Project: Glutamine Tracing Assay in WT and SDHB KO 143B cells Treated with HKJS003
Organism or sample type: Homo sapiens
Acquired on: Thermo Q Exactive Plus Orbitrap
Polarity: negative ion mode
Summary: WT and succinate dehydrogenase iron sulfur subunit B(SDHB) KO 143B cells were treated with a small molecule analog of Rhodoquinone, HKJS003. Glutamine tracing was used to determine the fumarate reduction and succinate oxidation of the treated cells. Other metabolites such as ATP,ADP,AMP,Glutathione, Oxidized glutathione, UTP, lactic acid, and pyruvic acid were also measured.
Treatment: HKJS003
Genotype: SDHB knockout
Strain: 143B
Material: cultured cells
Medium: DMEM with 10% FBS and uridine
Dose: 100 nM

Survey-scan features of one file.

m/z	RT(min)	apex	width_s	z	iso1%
89.036	8.90	6.8e5	16	1	11
280.036	8.90	4.9e5	11	1	4
110.035	8.90	4.2e5	11	-	-
125.035	8.90	3.8e5	16	-	-
177.077	8.90	3.7e5	24	-	-
137.035	8.90	3.7e5	24	-	-
135.039	8.93	5.4e6	11	-	-
88.039	8.93	1.5e6	16	-	-
108.019	8.93	5.0e5	24	-	-
92.046	8.93	4.8e5	11	-	-
99.019	8.93	4.2e5	11	-	-
171.006	9.00	1.2e6	11	-	-
154.061	9.00	5.8e5	16	-	-
152.046	9.02	1.1e7	6	-	-
93.033	9.02	4.3e5	49	-	-
121.032	9.05	4.9e6	6	-	-
112.039	9.05	8.4e5	20	-	-
129.018	9.07	1.6e6	7	-	-
175.024	9.07	7.7e5	11	-	-
426.023	9.07	7.4e5	11	-	-
87.007	9.07	5.4e5	14	-	-
152.046	9.09	1.4e7	9	-	-
147.029	9.09	6.9e6	14	1	6
134.035	9.09	3.6e6	14	-	-
157.122	9.09	2.0e6	23	-	-
76.038	9.09	7.9e5	7	-	-
150.039	9.09	6.5e5	14	-	-
151.042	9.09	6.2e5	9	-	-
107.052	9.09	3.8e5	13	-	-
121.032	9.12	9.2e6	7	-	-
117.018	9.12	2.8e6	11	1	6
210.028	9.12	1.9e6	11	1	4
80.964	9.12	5.5e5	36	-	-
120.028	9.12	3.9e5	10	-	-
606.075	9.17	2.0e7	12	-	-
607.074	9.17	1.4e7	12	1	25
133.051	9.17	1.1e6	45	-	-
302.534	9.17	8.3e5	13	2	56
112.050	9.19	5.4e5	26	-	-
168.990	9.24	3.5e6	12	1	3
338.989	9.24	3.0e6	7	1	8
398.956	9.24	5.1e5	7	1	11
268.916	9.26	6.0e5	7	-	-
246.968	9.26	3.8e5	9	-	-
202.072	9.29	4.1e5	33	-	-
150.030	9.33	1.1e7	12	-	-
105.037	9.33	5.5e6	12	-	-
101.023	9.33	1.4e6	14	1	7
148.023	9.33	6.0e5	12	-	-
145.013	9.36	2.3e6	12	1	7
149.027	9.36	4.7e5	12	-	-
106.040	9.38	7.8e6	19	-	-
136.051	9.38	7.5e5	27	-	-
275.125	9.39	2.2e6	10	1	12
280.142	9.39	1.1e6	10	1	6
172.957	9.43	4.1e5	10	-	-
116.927	9.46	1.3e6	13	-	-
194.905	9.48	1.1e6	10	-	-
78.958	9.50	2.7e6	4	-	-
229.012	9.50	1.3e6	19	-	-
91.029	9.50	7.2e5	13	-	-
137.027	9.53	7.3e6	6	-	-
134.048	9.53	9.7e5	4	-	-
174.946	9.53	5.2e5	78	-	-
118.013	9.55	1.3e6	6	-	-
333.060	9.58	1.2e6	14	1	11
78.958	9.60	1.8e7	7	-	-
119.016	9.60	1.4e6	7	-	-
292.924	9.62	1.5e6	20	-	-
136.050	9.62	5.3e5	6	-	-
357.000	9.62	4.2e5	17	1	6
96.968	9.65	4.3e7	12	1	0
194.946	9.65	1.2e7	17	-	-
176.935	9.65	8.5e6	16	-	-
168.990	9.65	4.9e6	7	-	-
259.023	9.65	1.8e6	17	-	-
158.924	9.65	5.1e5	19	-	-
390.901	9.65	3.9e5	16	-	-
414.846	9.65	1.6e6	14	1	5
133.013	9.67	2.8e7	13	1	5
78.958	9.67	2.0e7	13	-	-
136.023	9.67	1.9e7	13	-	-
137.027	9.67	1.5e7	12	1	1
115.003	9.67	3.0e6	12	-	-
221.060	9.67	2.5e6	13	1	7
119.016	9.67	1.5e6	7	-	-
134.048	9.67	1.5e6	9	-	-
512.823	9.67	9.3e5	16	-	-
266.968	9.72	6.7e5	13	-	-
338.989	9.72	4.0e5	9	1	7
179.055	9.77	2.3e6	14	1	6
134.048	9.77	1.4e6	6	-	-
80.964	9.77	6.1e5	32	-	-
334.880	9.79	8.4e5	23	-	-
314.906	9.79	7.2e5	24	-	-
216.928	9.79	6.4e5	73	-	-
96.968	9.82	2.7e7	10	-	-
254.913	9.82	8.0e5	43	-	-
423.162	9.82	4.4e5	33	1	22
178.884	9.84	9.7e5	45	-	-
289.033	9.84	4.5e5	13	1	10
196.894	9.86	4.5e6	46	-	-
197.894	9.86	5.3e5	45	-	-
409.146	9.86	4.5e5	30	1	21
134.048	9.91	1.2e6	6	-	-
157.122	9.94	2.2e6	48	-	-
91.029	9.94	8.1e5	9	-	-
505.989	9.94	4.3e6	13	1	18
527.958	9.96	5.4e5	13	1	30
184.001	9.96	3.9e5	14	-	-
508.980	9.97	7.1e5	13	-	-
565.048	9.99	1.5e7	13	1	19
402.995	9.99	1.3e6	13	1	9
134.048	10.01	1.1e6	4	-	-
157.122	10.11	2.1e6	29	-	-
189.051	10.11	3.8e5	15	-	-
80.964	10.13	5.5e5	16	-	-
93.008	10.15	3.9e5	45	-	-
107.035	10.18	3.9e6	28	-	-
132.056	10.18	2.3e6	52	-	-
91.029	10.18	8.4e5	15	-	-
136.051	10.18	7.3e5	49	-	-
106.040	10.20	8.6e6	32	-	-
259.023	10.21	5.4e6	10	1	7
357.000	10.21	7.8e5	12	1	7
358.948	10.23	6.4e5	10	1	13
116.927	10.25	2.5e6	20	-	-
303.084	10.25	1.5e6	10	1	11
285.073	10.25	4.2e5	10	1	12
401.061	10.25	4.1e5	10	1	10
184.985	10.32	6.1e5	28	-	-
80.964	10.35	5.1e5	6	-	-
106.040	10.45	6.0e6	16	-	-
274.873	10.45	5.5e5	57	-	-
80.964	10.47	5.2e5	12	-	-
195.905	10.59	5.3e5	33	-	-
272.884	10.62	4.9e5	31	-	-
116.927	10.64	4.4e6	52	-	-
132.056	10.66	1.7e6	50	-	-
91.029	10.66	8.6e5	52	1	6
157.122	10.74	2.1e6	19	-	-
96.959	10.76	5.0e6	7	-	-
616.163	10.78	9.6e5	11	-	-
617.160	10.79	9.3e5	11	1	41
622.176	10.79	8.0e5	11	1	48
621.179	10.79	6.4e5	11	-	-
247.057	10.81	3.8e5	12	1	11
194.936	10.86	3.7e5	15	-	-
174.937	10.88	6.2e5	15	-	-
96.959	10.91	1.8e7	12	-	-
194.927	10.91	4.1e6	9	-	-
196.885	10.91	1.3e6	12	-	-
259.840	10.91	8.5e5	7	-	-
98.955	10.91	7.9e5	12	-	-
216.909	10.91	6.7e5	12	-	-
482.962	10.95	2.5e6	16	1	11
194.029	11.00	1.9e6	22	-	-
111.008	11.00	6.1e5	22	1	11
191.019	11.03	6.0e6	31	1	8
195.033	11.03	3.1e6	31	-	-
196.036	11.03	2.8e6	36	1	3
178.025	11.03	5.9e5	13	-	-
173.008	11.03	5.5e5	13	-	-
133.032	11.03	4.6e5	12	-	-
115.021	11.03	4.5e5	16	-	-
129.018	11.03	3.9e5	13	-	-
96.968	11.10	2.8e6	93	-	-
338.989	11.15	4.1e6	19	1	8
157.123	11.34	2.2e6	42	-	-
91.029	11.34	9.0e5	7	1	6
136.051	11.34	7.8e5	12	-	-
375.038	11.49	4.3e5	41	-	-
91.029	11.51	6.2e5	10	-	-
78.958	11.61	9.2e5	16	-	-
106.040	11.66	6.2e6	15	-	-
132.056	11.66	1.8e6	145	-	-
91.029	11.66	7.1e5	17	1	6
136.051	11.66	6.2e5	15	-	-
579.028	11.83	6.5e5	11	-	-
136.051	11.92	5.6e5	9	-	-
272.884	12.09	7.9e5	251	-	-
122.035	12.29	7.9e5	9	1	8
145.097	12.41	2.2e6	20	1	8
106.040	12.43	6.8e6	49	-	-
91.029	12.43	8.1e5	39	1	5
136.051	12.43	6.5e5	32	-	-
302.052	12.48	1.3e6	10	1	11
320.063	12.50	3.0e6	10	1	11
157.123	12.58	2.3e6	51	-	-
153.066	12.70	7.3e5	23	1	9
136.051	12.70	5.9e5	10	1	8
173.104	12.84	1.9e6	9	-	-
136.051	12.89	6.7e5	23	-	-
173.104	12.91	2.3e6	13	1	7
131.081	12.96	3.8e5	20	-	-
106.040	13.08	6.8e6	13	-	-
91.029	13.08	8.7e5	45	1	5
116.927	13.20	6.3e6	152	-	-
136.051	13.23	6.3e5	7	1	9
106.040	13.39	6.7e6	17	-	-
136.051	13.44	7.3e5	17	-	-
157.123	13.56	2.6e6	68	-	-
136.051	13.66	7.1e5	4	-	-
106.040	13.83	8.0e6	9	-	-
136.051	13.83	8.9e5	10	1	6
91.029	13.85	9.6e5	60	1	6
157.123	13.90	2.4e6	9	-	-
116.927	13.93	6.2e6	42	-	-
157.122	14.22	2.5e6	28	-	-
136.051	14.51	8.9e5	15	-	-
157.123	14.53	2.5e6	23	-	-
136.051	14.60	8.9e5	7	-	-
106.040	14.85	8.6e6	19	-	-
122.035	14.85	1.5e6	100	-	-
91.029	14.85	1.0e6	39	1	6
136.051	14.85	9.7e5	12	1	7
157.123	14.92	2.6e6	6	-	-
136.051	14.94	7.8e5	4	-	-
106.040	15.09	1.0e7	15	-	-
136.051	15.09	1.1e6	13	-	-
106.040	15.43	7.6e6	15	-	-
136.051	15.52	8.0e5	7	-	-
136.051	15.62	8.7e5	6	-	-
106.040	15.69	7.5e6	9	-	-
157.123	15.74	2.6e6	52	-	-
136.051	15.74	9.7e5	16	-	-
157.122	15.86	2.6e6	17	-	-
106.040	15.89	6.9e6	12	-	-
106.040	16.15	8.5e6	6	-	-
136.051	16.20	1.1e6	4	-	-
136.051	16.37	8.9e5	6	-	-
